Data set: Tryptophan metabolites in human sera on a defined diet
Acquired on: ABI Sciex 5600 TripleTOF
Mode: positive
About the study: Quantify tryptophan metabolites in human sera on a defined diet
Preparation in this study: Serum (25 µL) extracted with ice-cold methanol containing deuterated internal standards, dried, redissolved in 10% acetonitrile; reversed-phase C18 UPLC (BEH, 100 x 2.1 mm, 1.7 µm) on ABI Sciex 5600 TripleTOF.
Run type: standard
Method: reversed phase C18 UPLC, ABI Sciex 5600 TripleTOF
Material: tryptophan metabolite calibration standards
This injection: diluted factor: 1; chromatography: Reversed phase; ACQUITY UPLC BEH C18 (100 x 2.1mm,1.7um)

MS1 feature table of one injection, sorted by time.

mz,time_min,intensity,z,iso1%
141.998,3.84,1.1e2,-,-
85.002,3.84,1.0e2,-,-
176.997,3.84,9.8e1,-,-
171.121,3.84,9.4e1,-,-
68.998,3.84,9.0e1,-,-
122.093,3.84,7.5e1,-,-
281.086,3.84,7.2e1,-,-
79.006,3.84,6.5e1,-,-
207.199,3.84,6.4e1,-,-
57.938,3.84,6.0e1,-,-
72.086,3.84,5.2e1,-,-
187.082,3.87,2.1e2,-,-
184.119,3.87,2.1e2,-,-
116.983,3.87,2.0e2,-,-
154.984,3.87,1.9e2,-,-
223.088,3.87,1.8e2,-,-
119.968,3.87,1.7e2,-,-
193.938,3.87,1.7e2,-,-
118.950,3.87,1.6e2,-,-
239.174,3.87,1.5e2,-,-
290.896,3.87,1.5e2,-,-
152.084,3.87,1.5e2,-,-
213.948,3.87,1.3e2,-,-
202.130,3.87,1.3e2,-,-
179.005,3.87,1.2e2,-,-
145.050,3.87,1.2e2,-,-
201.032,3.87,1.1e2,-,-
115.063,3.87,1.0e2,-,-
87.051,3.87,9.3e1,-,-
237.967,3.87,9.1e1,-,-
139.089,3.87,8.8e1,-,-
181.102,3.87,8.7e1,-,-
87.931,3.87,8.3e1,-,-
185.981,3.87,8.1e1,-,-
128.044,3.87,7.8e1,-,-
95.979,3.87,5.7e1,-,-
141.107,3.91,2.1e2,-,-
181.105,3.91,1.9e2,-,-
102.100,3.91,1.2e2,-,-
75.951,3.91,1.2e2,-,-
133.941,3.91,1.2e2,-,-
74.942,3.91,9.0e1,-,-
183.952,3.91,5.6e1,-,-
132.078,3.95,2.5e2,-,-
87.949,3.95,2.4e2,-,-
155.126,3.95,2.4e2,-,-
140.085,3.95,2.2e2,-,-
225.283,3.95,2.2e2,-,-
270.313,3.95,2.2e2,-,-
104.017,3.95,2.1e2,-,-
223.933,3.95,2.1e2,-,-
168.119,3.95,1.8e2,-,-
137.077,3.95,1.8e2,-,-
144.116,3.95,1.8e2,-,-
94.073,3.95,1.7e2,-,-
234.890,3.95,1.6e2,-,-
179.126,3.95,1.6e2,-,-
161.981,3.95,1.6e2,-,-
133.962,3.95,1.5e2,-,-
155.019,3.95,1.5e2,-,-
278.943,3.95,1.5e2,-,-
138.069,3.95,1.5e2,-,-
113.045,3.95,1.3e2,-,-
207.972,3.95,1.3e2,-,-
153.143,3.95,1.3e2,-,-
128.080,3.95,1.3e2,-,-
211.169,3.95,1.2e2,-,-
81.945,3.95,1.2e2,-,-
197.105,3.95,1.1e2,-,-
174.129,3.95,1.1e2,-,-
276.940,3.95,1.1e2,-,-
148.992,3.95,1.1e2,-,-
123.094,3.95,1.1e2,-,-
148.055,3.95,1.0e2,-,-
180.085,3.95,1.0e2,-,-
142.101,3.95,7.9e1,-,-
168.084,3.95,7.8e1,-,-
109.039,3.95,7.1e1,-,-
185.210,3.95,6.4e1,-,-
86.948,3.95,6.2e1,-,-
230.916,3.99,1.2e2,-,-
135.058,3.99,8.1e1,-,-
293.893,3.99,7.9e1,-,-
274.894,4.03,8.4e1,-,-
165.107,4.03,8.3e1,-,-
218.126,4.03,7.6e1,-,-
158.096,4.03,7.5e1,-,-
71.054,4.03,6.0e1,-,-
314.186,4.07,6.7e1,-,-
271.300,4.10,8.8e1,-,-
327.117,4.10,6.5e1,-,-
173.998,4.10,6.4e1,-,-
234.120,4.18,1.5e2,-,-
224.095,4.22,5.1e1,-,-
186.005,4.26,9.7e1,-,-
139.975,4.26,8.1e1,-,-
199.190,4.26,6.5e1,-,-
304.921,4.26,4.1e1,-,-
328.274,4.30,2.4e2,-,-
173.097,4.30,2.2e2,-,-
214.922,4.30,1.4e2,-,-
218.132,4.30,1.2e2,-,-
253.937,4.30,1.1e2,-,-
234.890,4.30,1.0e2,-,-
218.952,4.30,1.0e2,-,-
200.095,4.30,9.2e1,-,-
147.058,4.30,8.1e1,-,-
114.066,4.30,8.0e1,-,-
245.110,4.30,7.7e1,-,-
170.100,4.30,7.4e1,-,-
135.009,4.30,7.1e1,-,-
242.285,4.30,7.0e1,-,-
137.110,4.30,6.7e1,-,-
123.129,4.30,6.3e1,-,-
121.076,4.30,5.8e1,-,-
258.129,4.33,2.3e2,-,-
115.951,4.33,1.8e2,-,-
127.976,4.33,1.6e2,-,-
179.092,4.33,1.4e2,-,-
143.048,4.33,1.3e2,-,-
133.962,4.33,8.7e1,-,-
79.005,4.33,8.4e1,-,-
104.962,4.33,7.7e1,-,-
105.964,4.33,6.5e1,-,-
95.057,4.33,5.9e1,-,-
88.083,4.33,4.9e1,-,-
182.982,4.37,2.4e2,-,-
181.107,4.37,2.3e2,-,-
139.053,4.37,2.3e2,-,-
235.971,4.37,2.2e2,-,-
220.137,4.37,2.2e2,-,-
193.144,4.37,2.1e2,-,-
148.952,4.37,2.1e2,-,-
101.949,4.37,2.0e2,-,-
215.996,4.37,2.0e2,-,-
351.348,4.37,1.9e2,-,-
236.199,4.37,1.9e2,-,-
132.976,4.37,1.8e2,-,-
98.069,4.37,1.7e2,-,-
145.049,4.37,1.7e2,-,-
158.171,4.37,1.7e2,-,-
245.887,4.37,1.7e2,-,-
151.938,4.37,1.6e2,-,-
223.092,4.37,1.5e2,-,-
109.111,4.37,1.4e2,-,-
165.082,4.37,1.4e2,-,-
140.982,4.37,1.4e2,-,-
131.999,4.37,1.3e2,-,-
144.081,4.37,1.3e2,-,-
86.103,4.37,1.2e2,-,-
165.106,4.37,1.1e2,-,-
119.099,4.37,1.1e2,-,-
235.234,4.37,1.0e2,-,-
185.949,4.37,1.0e2,-,-
155.017,4.37,9.8e1,-,-
197.982,4.37,8.9e1,-,-
176.110,4.37,7.3e1,-,-
132.114,4.37,7.3e1,-,-
93.077,4.37,6.9e1,-,-
179.947,4.37,6.4e1,-,-
80.030,4.37,5.9e1,-,-
225.285,4.41,2.3e2,-,-
116.983,4.41,1.4e2,-,-
225.938,4.41,1.1e2,-,-
260.916,4.41,1.0e2,-,-
86.067,4.41,1.0e2,-,-
209.965,4.41,8.6e1,-,-
215.916,4.41,6.7e1,-,-
100.120,4.41,6.2e1,-,-
148.992,4.41,5.5e1,-,-
74.066,4.41,5.3e1,-,-
84.087,4.41,5.1e1,-,-
194.138,4.45,2.4e2,-,-
218.127,4.45,2.3e2,-,-
191.125,4.45,2.3e2,-,-
212.906,4.45,2.3e2,-,-
172.011,4.45,2.2e2,-,-
367.341,4.45,2.1e2,-,-
384.348,4.45,1.7e2,-,-
102.963,4.45,1.7e2,-,-
163.958,4.45,1.5e2,-,-
129.066,4.45,1.5e2,-,-
198.099,4.45,1.5e2,-,-
134.085,4.45,1.4e2,-,-
131.943,4.45,1.3e2,-,-
278.939,4.45,1.3e2,-,-
162.990,4.45,1.3e2,-,-
158.018,4.45,1.3e2,-,-
230.919,4.45,1.3e2,-,-
290.893,4.45,1.3e2,-,-
118.974,4.45,1.2e2,-,-
84.952,4.45,1.1e2,-,-
115.063,4.45,1.1e2,-,-
158.481,4.45,9.9e1,-,-
200.111,4.45,9.6e1,-,-
108.054,4.45,9.6e1,-,-
227.166,4.45,8.3e1,-,-
116.081,4.45,7.4e1,-,-
198.136,4.45,6.5e1,-,-
188.076,4.45,6.3e1,-,-
181.140,4.45,6.2e1,-,-
160.113,4.45,5.3e1,-,-
139.980,4.45,4.3e1,-,-
70.997,4.49,1.5e2,-,-
144.973,4.49,1.1e2,-,-
167.971,4.49,4.9e1,-,-
122.093,4.53,1.1e2,-,-
199.130,4.56,1.2e2,-,-
260.968,4.56,1.0e2,-,-
189.886,4.56,7.6e1,-,-
128.120,4.56,5.5e1,-,-
229.244,4.64,1.1e2,-,-
142.098,4.64,9.4e1,-,-
178.141,4.64,7.7e1,-,-
207.197,4.64,6.7e1,-,-
150.143,4.68,6.3e1,-,-
133.040,4.68,6.2e1,-,-
214.923,4.72,1.1e2,-,-
167.126,4.76,6.3e1,-,-
373.146,4.79,7.7e1,-,-
223.191,4.79,6.3e1,-,-
122.091,4.79,4.4e1,-,-
197.933,4.83,1.0e2,-,-
217.183,4.83,8.9e1,-,-
213.909,4.83,7.3e1,-,-
185.910,4.83,4.5e1,-,-
129.967,4.87,6.8e1,-,-
163.128,4.87,6.7e1,-,-
200.112,4.87,6.3e1,-,-
235.195,4.91,1.3e2,-,-
140.976,4.91,1.1e2,-,-
293.892,4.91,9.6e1,-,-
213.135,4.91,8.8e1,-,-
143.122,4.91,7.2e1,-,-
132.016,4.91,4.4e1,-,-
220.136,4.95,2.5e2,-,-
129.066,4.95,2.4e2,-,-
355.115,4.95,2.4e2,-,-
184.904,4.95,2.4e2,-,-
245.884,4.95,2.3e2,-,-
212.906,4.95,2.2e2,-,-
225.285,4.95,2.1e2,-,-
185.005,4.95,2.0e2,-,-
210.956,4.95,1.9e2,-,-
201.889,4.95,1.9e2,-,-
191.956,4.95,1.9e2,-,-
103.965,4.95,1.8e2,-,-
145.063,4.95,1.8e2,-,-
336.169,4.95,1.7e2,-,-
135.056,4.95,1.6e2,-,-
151.127,4.95,1.5e2,-,-
181.115,4.95,1.4e2,-,-
168.084,4.95,1.4e2,-,-
116.936,4.95,1.4e2,-,-
118.950,4.95,1.3e2,-,-
215.995,4.95,1.2e2,-,-
158.098,4.95,1.2e2,-,-
464.494,4.95,1.2e2,-,-
192.158,4.95,1.1e2,-,-
234.890,4.95,1.0e2,-,-
100.120,4.95,9.4e1,-,-
173.979,4.95,8.0e1,-,-
209.143,4.95,7.8e1,-,-
88.083,4.95,7.6e1,-,-
189.957,4.95,7.4e1,-,-
101.068,4.95,6.8e1,-,-
123.128,4.95,6.7e1,-,-
182.103,4.95,6.6e1,-,-
169.114,4.99,1.2e2,-,-
153.109,4.99,1.1e2,-,-
183.954,4.99,7.5e1,-,-
151.093,4.99,5.9e1,-,-
105.079,4.99,5.5e1,-,-
371.361,4.99,5.3e1,-,-
147.037,4.99,5.2e1,-,-
155.123,4.99,3.5e1,-,-
186.006,5.02,1.1e2,-,-
235.198,5.06,1.5e2,-,-
172.118,5.06,1.1e2,-,-
193.105,5.06,9.0e1,-,-
192.968,5.06,8.6e1,-,-
109.074,5.06,8.4e1,-,-
199.192,5.06,7.3e1,-,-
141.107,5.06,7.2e1,-,-
237.968,5.06,7.0e1,-,-
253.982,5.06,6.9e1,-,-
242.916,5.06,6.4e1,-,-
116.118,5.06,4.9e1,-,-
86.947,5.06,4.4e1,-,-
163.957,5.10,2.2e2,-,-
341.135,5.10,1.8e2,-,-
125.998,5.10,1.5e2,-,-
96.669,5.10,1.5e2,-,-
84.952,5.10,1.4e2,-,-
176.996,5.10,1.3e2,-,-
143.097,5.10,1.1e2,-,-
152.085,5.10,1.1e2,-,-
197.981,5.10,1.1e2,-,-
188.080,5.10,1.1e2,-,-
104.967,5.10,9.3e1,-,-
229.241,5.10,9.1e1,-,-
125.109,5.10,8.8e1,-,-
139.089,5.10,8.6e1,-,-
216.152,5.10,7.8e1,-,-
133.114,5.10,6.0e1,-,-
113.950,5.10,5.5e1,-,-
245.908,5.14,1.1e2,-,-
268.137,5.14,5.7e1,-,-
74.943,5.18,1.4e2,-,-
158.135,5.18,1.2e2,-,-
150.092,5.18,1.1e2,-,-
150.041,5.18,9.7e1,-,-
87.931,5.18,9.3e1,-,-
199.130,5.22,7.9e1,-,-
213.950,5.25,1.2e2,-,-
166.102,5.25,8.0e1,-,-
127.971,5.29,9.1e1,-,-
181.105,5.29,9.0e1,-,-
138.070,5.33,1.5e2,-,-
218.951,5.33,1.4e2,-,-
271.295,5.33,1.2e2,-,-
157.101,5.33,1.1e2,-,-
64.002,5.37,1.5e2,-,-
61.012,5.37,1.3e2,-,-
85.002,5.37,1.2e2,-,-
144.973,5.37,7.7e1,-,-
195.969,5.37,7.5e1,-,-
81.023,5.37,7.0e1,-,-
150.143,5.37,6.3e1,-,-
151.091,5.37,6.3e1,-,-
105.964,5.37,5.8e1,-,-
53.942,5.37,5.6e1,-,-
113.071,5.37,5.6e1,-,-
124.098,5.41,2.3e2,-,-
181.951,5.41,1.9e2,-,-
219.923,5.41,1.9e2,-,-
151.938,5.41,1.8e2,-,-
221.179,5.41,1.8e2,-,-
184.981,5.41,1.7e2,-,-
144.997,5.41,1.6e2,-,-
131.963,5.41,1.6e2,-,-
154.102,5.41,1.6e2,-,-
187.084,5.41,1.5e2,-,-
200.117,5.41,1.3e2,-,-
88.082,5.41,1.2e2,-,-
173.998,5.41,1.2e2,-,-
413.320,5.41,1.0e2,-,-
141.082,5.41,1.0e2,-,-
135.093,5.41,9.0e1,-,-
170.100,5.41,8.4e1,-,-
235.123,5.41,7.9e1,-,-
105.945,5.41,6.6e1,-,-
116.082,5.41,5.5e1,-,-
70.997,5.45,2.0e2,-,-
132.078,5.45,1.9e2,-,-
167.125,5.45,8.7e1,-,-
57.938,5.45,7.7e1,-,-
70.070,5.45,4.6e1,-,-
75.049,5.45,4.5e1,-,-
88.119,5.45,4.2e1,-,-
230.916,5.48,1.9e2,-,-
141.109,5.48,1.7e2,-,-
98.068,5.48,1.6e2,-,-
120.091,5.48,1.5e2,-,-
213.911,5.48,1.3e2,-,-
104.080,5.48,1.1e2,-,-
174.133,5.48,8.9e1,-,-
163.093,5.48,8.6e1,-,-
211.128,5.52,1.1e2,-,-
111.127,5.56,2.3e2,-,-
203.132,5.60,4.4e1,-,-
245.918,5.68,2.2e2,-,-
223.932,5.68,2.1e2,-,-
215.151,5.68,1.9e2,-,-
300.179,5.68,1.8e2,-,-
214.921,5.68,1.7e2,-,-
172.118,5.68,1.6e2,-,-
270.311,5.68,1.5e2,-,-
183.124,5.68,1.4e2,-,-
371.363,5.68,1.4e2,-,-
209.142,5.68,1.3e2,-,-
206.047,5.68,1.3e2,-,-
197.143,5.68,1.3e2,-,-
185.005,5.68,1.3e2,-,-
167.123,5.68,1.1e2,-,-
179.003,5.68,1.1e2,-,-
225.937,5.68,1.0e2,-,-
336.170,5.68,1.0e2,-,-
147.967,5.68,9.9e1,-,-
133.962,5.68,9.7e1,-,-
158.098,5.68,9.6e1,-,-
167.098,5.68,9.2e1,-,-
195.122,5.68,9.2e1,-,-
123.127,5.68,8.7e1,-,-
144.974,5.68,8.6e1,-,-
132.114,5.68,8.2e1,-,-
129.965,5.68,8.1e1,-,-
171.167,5.68,8.0e1,-,-
130.572,5.68,6.7e1,-,-
207.158,5.68,6.6e1,-,-
